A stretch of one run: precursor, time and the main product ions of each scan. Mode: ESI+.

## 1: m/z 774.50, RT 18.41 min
S, >40%: 752.5200; 753.5201 | M, 10-40%: 688.5173; 754.5289 | W, <10%: 133.0869; 177.1127; 184.0735; 221.1322; 233.1815; 277.2184; 278.2233; 309.1930; 560.3160; 622.4119; 689.5303; 690.5325; 709.4537; 735.4951; 736.4803; 751.3865; 754.4359; 755.5104; 756.4477; 757.3918; 757.4656; 758.2253; 758.5565; 759.2193; 759.5426; 760.2312; 761.5444; 762.3904; 763.4926; 768.4838; 769.3879; 771.4943

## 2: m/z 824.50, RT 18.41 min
S, >40%: 811.5045; 817.4719 | M, 10-40%: 732.5439; 733.5446; 803.4595; 808.4865; 812.5301; 818.4675; 819.4698 | W, <10%: 355.0743; 548.3128; 565.5051; 709.4494; 788.3195; 801.5103; 801.6008; 804.3901; 806.4519; 807.3705; 807.4446; 810.4977; 811.3038; 812.3500; 813.4935; 813.5662; 814.8676; 815.5369; 816.5393; 819.4086; 820.5425; 821.5639

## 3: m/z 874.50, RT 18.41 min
S, >40%: 776.5782; 854.5792; 858.5228; 861.4896; 862.4996; 863.5093 | M, 10-40%: 548.3166; 560.3147; 577.5131; 594.5481; 598.4922; 646.4656; 660.4399; 664.4985; 671.4428; 674.4124; 676.4044; 797.5092; 851.5146; 853.4219; 855.5136; 855.5517; 859.2937; 859.5240; 859.6818; 862.6040; 865.5256; 866.4039; 867.4975; 867.5490; 867.7554; 868.4586; 870.5240; 871.3910; 871.4964; 872.5484

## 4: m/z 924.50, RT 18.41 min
S, >40%: 560.3028; 662.4392; 694.3730; 750.3235; 766.2929; 884.2299; 886.2194; 905.5357; 906.5358; 913.5673; 915.4383; 921.4783 | M, 10-40%: 627.5379; 648.4665; 692.3915; 700.4360; 708.3361; 764.3179; 768.3118; 790.3073; 838.2385; 901.3566; 903.4739; 906.2737; 907.3015; 908.2581; 908.5471; 909.5032; 910.5748; 911.5157; 912.2205; 912.4167; 914.5125; 917.4202; 918.5943; 922.0110

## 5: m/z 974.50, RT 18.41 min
S, >40%: 560.3052; 866.2542; 898.2166; 900.2228; 960.1597; 960.5912; 962.6131; 964.6111; 972.1341 | M, 10-40%: 472.5736; 522.3500; 548.3253; 548.4822; 611.3209; 616.1789; 674.4074; 692.3824; 694.3979; 696.3772; 708.3672; 770.2913; 826.2512; 951.4687; 951.6092; 952.4931; 954.3862; 954.5305; 955.5558; 958.1988; 960.2812; 960.8648; 961.9926; 963.6710; 965.5339; 966.4686; 972.6570

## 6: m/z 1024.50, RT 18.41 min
S, >40%: 560.3099; 993.0226; 1002.2291; 1002.5331; 1003.3888; 1004.3942; 1010.5891; 1012.1186 | M, 10-40%: 548.3160; 790.3668; 796.3334; 878.6514; 896.1349; 952.1190; 962.1503; 972.1110; 1002.4281; 1002.6226; 1003.1235; 1003.6786; 1003.7618; 1004.1614; 1006.7004; 1007.9061; 1009.6425; 1009.8619; 1014.5357; 1014.6308; 1015.3084; 1015.5515; 1016.4067; 1016.6228; 1018.0642; 1018.9656; 1021.4646; 1022.5481

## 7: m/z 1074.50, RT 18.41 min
S, >40%: 940.2052; 962.1516; 1056.3215; 1061.5264; 1066.6606; 1068.5566; 1069.6320 | M, 10-40%: 548.3162; 560.3120; 561.3278; 698.3931; 782.4406; 918.1505; 1030.8925; 1051.6542; 1053.5876; 1053.9315; 1054.8303; 1056.5005; 1057.8596; 1058.0526; 1060.0978; 1062.1541; 1062.4901; 1064.5811; 1066.1528; 1067.6315; 1068.6412; 1068.8983; 1069.4154; 1069.5262; 1070.4086; 1070.8989; 1071.6584

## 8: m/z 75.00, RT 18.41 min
S, >40%: 59.0503 | M, 10-40%: 53.0022; 61.0296; 69.0453; 70.0640 | W, <10%: 53.0387; 55.0515; 56.0509; 57.0362; 58.8724; 60.0431; 60.0813; 67.0523; 67.9880; 68.0458; 72.0434; 72.0801; 73.0649

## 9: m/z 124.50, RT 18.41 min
S, >40%: 58.0658; 59.0497; 118.0866 | M, 10-40%: 59.0732; 65.0390; 73.0651; 79.0547; 91.0549; 107.0718; 108.0840; 121.0299; 122.0982 | W, <10%: 53.0394; 55.0531; 60.0457; 61.0342; 67.0513; 70.0670; 72.0826; 77.0374; 78.0399; 81.0688; 92.0495; 93.0326; 93.0595; 95.0523; 105.0712; 106.0664; 109.0128; 109.0733; 114.0911; 115.0540; 119.0496; 119.0916; 120.0883; 121.0947

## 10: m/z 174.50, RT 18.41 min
S, >40%: 149.0256; 158.1558 | M, 10-40%: 57.0698; 59.0499; 65.0395; 67.0532; 69.0719; 73.0658; 77.0401; 81.0722; 91.0541; 93.0617; 102.0915; 105.0352; 107.0500; 115.0546; 121.1001; 130.0670; 133.0709; 135.0458; 135.1026; 145.1017; 149.1193; 152.0684; 152.1473; 155.1105; 156.0825; 158.0988; 159.1596; 160.1070; 161.1048; 162.1180; 163.0418; 163.1221; 165.0611; 170.0984

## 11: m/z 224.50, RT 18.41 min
S, >40%: 149.0235; 205.1593 | M, 10-40%: 55.0546; 57.0704; 69.0700; 77.0392; 81.0698; 89.0592; 91.0551; 93.0709; 95.0853; 105.0691; 109.1023; 119.0861; 121.0639; 129.0680; 133.0996; 141.0032; 145.1017; 159.0639; 165.0557; 171.1055; 177.0542; 177.1281; 179.1079; 193.1256; 206.1641; 207.1643; 209.1537; 211.2026; 215.1464; 217.1090; 219.1762; 220.1818; 221.1914; 222.1132

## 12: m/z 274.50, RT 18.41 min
S, >40%: 149.0219 | M, 10-40%: 150.0251 | W, <10%: 57.0692; 89.0587; 95.0841; 107.0758; 121.0267; 201.0473; 205.0845; 247.2239; 251.1994; 253.2124; 256.2995; 270.3157

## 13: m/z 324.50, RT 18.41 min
S, >40%: 147.0798; 291.2520; 304.2985 | M, 10-40%: 57.0697; 89.0587; 91.0518; 112.8938; 133.0869; 151.0971; 163.0754; 277.2129; 292.2542; 301.1442; 305.3017; 309.1880; 313.2325; 317.1139; 317.2076 | W, <10%: 71.0845; 81.0695; 85.0999; 95.0852; 98.9828; 114.8910; 119.0850; 134.0949; 199.1696; 212.2354; 269.2136; 279.2272; 287.1661; 303.2290; 308.2899; 311.2572; 315.1331; 316.2728

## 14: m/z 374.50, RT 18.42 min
S, >40%: 335.2817 | M, 10-40%: 89.0589; 133.0865; 149.0242; 163.0751; 177.1129; 195.1226; 239.1507; 336.2814; 337.2843; 355.0760; 355.2282; 357.2617 | W, <10%: 57.0689; 71.0847; 85.1002; 112.8944; 114.8925; 129.0530; 147.0772; 167.0345; 229.2157; 255.1392; 259.2051; 267.0018; 279.2325; 351.2102; 352.3094; 356.0697; 356.3547; 358.2669; 363.2729; 365.1424; 365.2083; 367.2288; 371.1322

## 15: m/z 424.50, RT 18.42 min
S, >40%: 279.2341; 417.2642 | M, 10-40%: 89.0599; 112.8951; 133.0879; 401.1927; 401.2906; 407.2754; 408.2904; 409.2936; 411.3078; 413.2983; 415.2610; 418.2689; 419.2650; 421.3299 | W, <10%: 171.1399; 177.1124; 185.1195; 195.1280; 201.0463; 207.0344; 221.1519; 280.2361; 283.1826; 341.0229; 359.2928; 385.3134; 395.3342; 399.2664; 400.3440; 403.1765; 410.3011; 412.3372; 414.2894; 421.2404

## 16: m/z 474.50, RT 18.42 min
S, >40%: 184.0735; 461.2870 | M, 10-40%: 104.1074; 133.0868; 147.0664; 177.1125; 221.0837; 341.0191; 342.0211; 429.0906; 430.0898; 445.1190; 446.1242; 447.1209; 451.3654; 462.1477; 462.2908; 463.2914; 464.3231; 465.3477; 466.3307; 467.2840; 467.3583; 468.3715 | W, <10%: 89.0584; 207.0323; 279.2340; 343.0216; 369.1227; 387.3209; 436.3041; 451.2906; 457.2932; 459.1777; 465.2701; 469.2733

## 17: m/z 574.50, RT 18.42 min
S, >40%: 512.4128; 556.4360; 560.3108; 561.3150; 572.3679 | M, 10-40%: 184.0717; 227.1990; 489.3183; 495.3841; 501.2343; 513.4154; 539.3966; 550.3313; 550.6349; 551.3446; 555.3257; 557.4418; 559.4777; 562.3193; 564.4377; 565.4301; 569.3036; 571.3414 | W, <10%: 104.1065; 133.0857; 279.2309; 496.3871; 556.3250; 557.2508; 557.3592; 558.3148; 563.3160; 564.3578; 565.3346; 566.3288; 569.4075

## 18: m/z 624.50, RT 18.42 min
S, >40%: 355.0713; 556.4431; 600.4625; 610.1877; 611.1875; 620.4382; 621.3768 | M, 10-40%: 133.0865; 221.0863; 227.2034; 281.0570; 356.0735; 533.3506; 534.3525; 539.4132; 557.4489; 583.4151; 584.4196; 601.4620; 602.4605; 603.4171; 604.4110; 607.2399; 610.3391; 611.3314; 612.1863; 613.1829; 614.1880; 615.4384; 616.1824; 616.4532; 617.1851; 617.4521; 621.4409; 622.3845; 622.4448

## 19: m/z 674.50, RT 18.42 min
S, >40%: 664.4639; 665.4667 | M, 10-40%: 577.3684; 600.4703; 647.4320; 666.4702 | W, <10%: 133.0854; 177.1124; 184.0744; 277.2147; 341.0172; 429.0945; 430.0925; 533.3493; 534.3113; 578.3713; 579.3731; 583.4472; 601.4750; 602.4692; 616.1713; 617.1773; 621.3976; 648.4357; 649.4512; 651.2604; 652.2621; 653.2505; 653.3961; 661.4378; 663.4154; 666.3926; 667.4659; 669.4146; 670.4266; 671.4641

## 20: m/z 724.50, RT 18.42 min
S, >40%: 708.4935; 709.4952 | M, 10-40%: 644.4962; 691.4621 | W, <10%: 133.0876; 177.1134; 184.0751; 277.2155; 621.3919; 622.4024; 645.5129; 646.5011; 665.4281; 666.4290; 692.4772; 701.5613; 702.5684; 706.5295; 707.4286; 709.4059; 710.4245; 710.4945; 711.4974; 713.4592; 716.4033; 716.5032; 717.5292; 722.4405

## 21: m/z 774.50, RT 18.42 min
S, >40%: 752.5128; 753.5164 | M, 10-40%: 688.5135; 689.5124; 735.4846; 754.5144 | W, <10%: 133.0818; 177.1104; 233.1888; 277.2120; 321.2434; 709.4389; 736.4901; 752.3558; 753.4312; 755.4557; 755.5143; 756.3972; 756.4656; 757.4695; 758.2249; 758.3544; 759.2272; 759.3845; 760.2317; 760.5270; 760.5892; 761.2181; 763.1906; 764.4612; 766.4942; 768.4776; 769.4716; 770.4760

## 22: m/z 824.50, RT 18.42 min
S, >40%: 732.5482; 812.5208; 817.4741 | M, 10-40%: 184.0757; 548.3112; 574.5920; 709.4478; 733.5448; 753.4989; 800.4606; 800.5881; 803.3388; 806.5894; 809.3219; 811.3699; 811.5302; 813.5353; 815.4926; 818.3767; 818.4871; 819.4717 | W, <10%: 355.0743; 514.5972; 754.4914; 802.4034; 802.6036; 803.5910; 807.4361; 818.6449; 820.5808; 821.3964

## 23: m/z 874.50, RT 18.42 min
S, >40%: 776.5709; 861.5078; 862.5068 | M, 10-40%: 548.3065; 560.3251; 602.4875; 603.5317; 620.4537; 626.4592; 658.4686; 660.4282; 662.4320; 671.4653; 673.4693; 736.3583; 777.5745; 780.3303; 797.5078; 850.5785; 853.4390; 854.4835; 855.5185; 856.5538; 857.5521; 859.4061; 860.4606; 863.4927; 863.5584; 864.2188; 864.4762; 869.4160; 870.5546; 871.3915; 871.4797; 872.3895

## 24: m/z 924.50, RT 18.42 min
S, >40%: 560.3193; 692.3696; 752.3439; 902.4841; 904.5354; 905.5291; 906.2637; 906.5148; 908.2496; 908.5596; 917.5871; 920.5359; 921.9835 | M, 10-40%: 528.5399; 548.3112; 618.4200; 694.3971; 750.3427; 754.3217; 768.3251; 810.2930; 814.2660; 820.6143; 821.6138; 868.2470; 910.2167; 910.3688; 912.5758; 913.4725; 914.4042; 915.3882; 915.5819; 917.4418; 917.5093; 918.4440; 919.4614

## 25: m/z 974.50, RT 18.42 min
S, >40%: 112.8963; 560.3074; 561.3233; 690.3839; 692.4062; 694.3823; 696.3856; 710.3481; 712.3379; 770.2761; 772.2994; 810.2985; 812.3006; 846.2502; 902.2237; 908.1911; 924.2187; 953.6164; 956.2020; 956.5864; 957.5169; 958.4458; 959.8169; 960.1713; 964.1357; 964.4471; 965.5663; 967.5925; 968.1492; 969.5728; 971.3978; 972.1216; 972.2258; 972.4104; 972.6314

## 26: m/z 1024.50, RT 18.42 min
S, >40%: 112.8932; 540.2496; 549.2969; 560.3100; 886.2222; 954.1768; 972.1396; 974.1249; 976.1263; 1001.6257; 1002.6897; 1005.5623; 1006.6581; 1007.6282; 1011.5898; 1012.0950; 1013.5483; 1017.4875; 1017.6227; 1017.6738; 1018.7402; 1021.4984; 1021.5355; 1022.7468 | M, 10-40%: 548.3149; 1001.0760; 1001.8447; 1006.3555; 1006.9559; 1009.6501; 1013.6351; 1014.1118; 1016.3167; 1016.5417; 1022.0966

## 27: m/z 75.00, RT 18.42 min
S, >40%: 59.0503 | M, 10-40%: 53.0030; 60.0538; 61.0353; 69.0438 | W, <10%: 51.0219; 52.0284; 53.0389; 55.0514; 56.0488; 58.0411; 58.8646; 60.0791; 65.0393; 67.0518; 70.0686; 72.0796; 73.0656

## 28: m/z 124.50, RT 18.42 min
S, >40%: 58.0660; 59.0500; 118.0878 | M, 10-40%: 59.0737; 65.0395; 72.0821; 73.0654; 91.0547; 107.0809; 108.0818; 119.0918; 121.0313; 121.0830; 122.1000 | W, <10%: 55.0546; 56.0542; 61.0312; 66.0439; 67.0523; 68.0517; 77.0394; 78.0410; 79.0563; 81.0696; 83.0546; 89.0627; 92.0516; 93.0355; 93.0625; 96.0711; 100.0765; 103.0569; 106.0657; 114.0695; 115.0696; 117.0681

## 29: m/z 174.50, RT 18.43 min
S, >40%: 149.0242; 158.1560 | M, 10-40%: 57.0698; 73.0650; 77.0389; 81.0708; 89.0598; 91.0536; 93.0673; 105.0706; 107.0493; 107.0842; 109.1007; 112.8974; 128.0588; 133.0669; 135.0441; 135.1037; 149.1144; 150.0287; 158.0980; 159.1600; 162.1181; 163.0403; 167.0766; 169.1231 | W, <10%: 59.0495; 117.0576; 119.0865; 133.1012; 137.0965; 141.0691; 143.0905; 151.1042; 155.1080; 159.0786

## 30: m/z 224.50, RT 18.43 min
S, >40%: 149.0220; 205.1575 | M, 10-40%: 57.0690; 67.0554; 69.0687; 73.0638; 77.0382; 81.0701; 91.0534; 93.0703; 95.0837; 107.0842; 109.0987; 119.0849; 121.0612; 121.0976; 131.0903; 133.0975; 140.9974; 145.0993; 159.0640; 165.0571; 177.0554; 177.1235; 189.1233; 193.1178; 195.1318; 204.1376; 206.1637; 207.1652; 209.1479; 215.1474; 217.1039; 219.1747; 220.1824; 222.1137

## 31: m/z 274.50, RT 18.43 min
S, >40%: 149.0246 | M, 10-40%: 150.0278; 256.3024 | W, <10%: 57.0701; 89.0586; 95.0869; 121.0294; 133.0976; 151.1050; 171.1159; 179.1445; 201.0494; 205.0861; 221.1206; 241.2126; 247.2291; 251.1926; 253.2172; 254.2205; 257.1917; 257.3068; 269.2138; 270.2860; 270.3174; 271.2246; 271.3222

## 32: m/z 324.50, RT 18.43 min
S, >40%: 147.0813; 151.0966; 291.2552; 304.3004 | M, 10-40%: 89.0592; 91.0532; 112.8954; 114.8928; 119.0853; 133.0867; 163.0768; 212.2382; 277.2143; 287.2252; 292.2547; 295.2318; 300.3524; 301.1440; 309.1985; 313.2366; 317.1292; 319.1222; 321.1350 | W, <10%: 57.0695; 81.0693; 111.1156; 153.0817; 195.1204; 269.1189; 271.1295; 283.2643; 305.3065; 307.2534; 312.3254; 314.1894; 317.2046

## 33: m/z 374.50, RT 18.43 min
S, >40%: 335.2817 | M, 10-40%: 89.0604; 133.0865; 149.0250; 163.0763; 195.1248; 239.1502; 336.2838; 355.0688; 355.2267; 357.2664 | W, <10%: 57.0700; 85.1011; 112.8966; 147.0762; 167.0358; 177.1129; 185.1942; 199.0752; 229.2165; 255.1385; 267.0015; 273.2439; 299.1671; 337.3052; 351.2006; 351.2890; 352.3089; 356.3611; 363.2543; 364.2686; 365.1456; 365.2665; 366.2936; 371.1047; 372.1227

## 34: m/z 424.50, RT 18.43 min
S, >40%: 279.2314; 417.2618 | M, 10-40%: 89.0581; 112.8932; 133.0858; 177.1130; 185.1182; 195.1320; 201.0463; 221.1542; 280.2382; 400.3421; 401.1900; 401.2878; 405.2580; 407.2824; 408.2912; 409.1911; 409.2878; 410.2996; 412.3360; 415.2515; 418.2654; 419.2668; 422.2298 | W, <10%: 147.0798; 149.0196; 161.1292; 273.2380; 283.1749; 357.2670; 403.1818; 403.3131; 404.2645; 407.1856; 413.2623

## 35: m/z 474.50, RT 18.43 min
S, >40%: 184.0724; 341.0180; 461.2874; 467.3566 | M, 10-40%: 89.0592; 104.1060; 133.0867; 147.0638; 177.1111; 221.0832; 249.1883; 279.2328; 342.0208; 343.0160; 403.3301; 429.0902; 435.3041; 443.3210; 445.1211; 446.1177; 447.3552; 455.3207; 462.2886; 463.2975; 464.3193; 465.3572; 467.2846; 468.3023; 468.3644 | W, <10%: 291.2235; 363.3131; 437.3523; 451.3676; 452.3072; 459.1794; 467.2053

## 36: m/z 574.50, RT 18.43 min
S, >40%: 512.4182; 556.4384; 560.3132; 572.3751 | M, 10-40%: 104.1083; 133.0868; 184.0756; 227.2013; 489.3215; 495.3927; 501.2403; 513.4244; 539.4046; 540.4017; 550.6271; 555.3323; 557.4456; 559.4785; 561.3318; 562.3282; 564.3347; 564.4422; 565.3560; 565.4455; 571.3612 | W, <10%: 177.1110; 279.2368; 496.3938; 550.3521; 551.3206; 552.2188; 557.3011; 563.3359

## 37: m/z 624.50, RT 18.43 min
S, >40%: 355.0689; 556.4427; 610.1853; 620.4384 | M, 10-40%: 133.0850; 221.0855; 227.2005; 356.0699; 533.3357; 539.4124; 557.4401; 600.4548; 603.4100; 610.3339; 611.1835; 612.1857; 616.1736; 621.3722; 621.4355; 622.4308 | W, <10%: 177.1091; 266.9985; 277.2132; 281.0515; 357.0647; 534.3495; 558.4393; 561.3880; 583.4056; 584.4179; 601.4692; 604.4069; 607.2459; 613.1834; 614.1740; 617.1732

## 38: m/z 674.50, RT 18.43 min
S, >40%: 664.4661; 665.4667 | M, 10-40%: 577.3731; 600.4695; 647.4405; 666.4706 | W, <10%: 133.0854; 177.1150; 277.2165; 341.0228; 355.0677; 429.0826; 578.3749; 601.4705; 602.4752; 616.1744; 617.1829; 621.4005; 648.4465; 651.2610; 652.3945; 653.2498; 653.4327; 655.3461; 657.3345; 661.4414; 663.4161; 665.3796; 667.3804; 667.4541; 669.4154; 670.3337; 671.4634

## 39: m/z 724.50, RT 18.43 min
S, >40%: 708.4929; 709.4957 | M, 10-40%: 621.4059; 644.4958; 691.4649; 710.4854 | W, <10%: 133.0855; 177.1140; 184.0754; 277.2199; 309.1901; 577.3830; 622.4033; 645.5055; 646.4948; 665.4233; 666.4171; 692.4749; 701.5518; 702.3649; 702.5564; 703.4105; 705.3780; 707.4163; 709.4034; 710.4192; 711.5028; 713.3474; 713.4572; 714.3342; 716.3973; 719.5753

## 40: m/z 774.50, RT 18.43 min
S, >40%: 752.5169; 753.5182 | M, 10-40%: 688.5178; 754.5294; 759.2322 | W, <10%: 133.0841; 177.1102; 277.2156; 281.0468; 560.3217; 665.4214; 666.4276; 689.5269; 690.5274; 709.4364; 710.4471; 735.4866; 736.4927; 754.4445; 755.4537; 755.5241; 756.4249; 757.4487; 758.2294; 758.5678; 760.2124; 761.2149; 761.5129; 764.3179; 765.4578; 767.3813; 768.4926; 769.5109; 770.5105; 771.4752; 772.6096

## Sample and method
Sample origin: Homo sapiens
MS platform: TripleTOF 5600+
Method: SWATH positive mode
Clinical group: NASH with hepatocellular carcinoma
Material: serum
Project: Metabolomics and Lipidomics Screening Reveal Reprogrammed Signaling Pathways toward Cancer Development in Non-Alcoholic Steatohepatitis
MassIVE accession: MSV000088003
